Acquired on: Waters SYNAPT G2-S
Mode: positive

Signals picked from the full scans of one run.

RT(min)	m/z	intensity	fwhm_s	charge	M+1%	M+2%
2.76	524.4748	4.3e2	9	-	-	-
2.76	247.2416	3.8e2	6	-	-	-
2.76	923.7155	3.6e2	14	-	-	-
2.76	293.2045	3.3e2	8	-	-	-
2.76	796.5952	3.1e2	12	-	-	-
2.76	81.0703	2.4e2	11	-	-	-
2.77	186.8994	4.3e2	29	-	-	-
2.77	883.7701	4.1e2	10	-	-	-
2.77	702.4830	2.7e2	10	-	-	-
2.77	597.2306	2.5e2	7	-	-	-
2.79	127.9792	4.0e2	56	-	-	-
2.79	368.4227	3.9e2	22	-	-	-
2.79	379.2188	3.8e2	8	-	-	-
2.79	914.7133	3.7e2	9	-	-	-
2.79	200.2007	3.3e2	8	-	-	-
2.79	564.3528	3.2e2	9	-	-	-
2.79	565.3594	3.2e2	7	-	-	-
2.79	399.2492	3.1e2	9	-	-	-
2.79	815.6435	3.0e2	11	-	-	-
2.81	614.4550	4.1e2	10	-	-	-
2.81	394.3024	3.8e2	10	-	-	-
2.81	427.2868	3.1e2	7	-	-	-
2.81	172.1521	2.9e2	18	-	-	-
2.84	213.1113	3.1e2	8	-	-	-
2.84	125.0706	3.1e2	7	-	-	-
2.84	229.2721	2.8e2	15	-	-	-
2.84	161.0816	2.8e2	7	-	-	-
2.89	128.0818	4.4e2	14	-	-	-
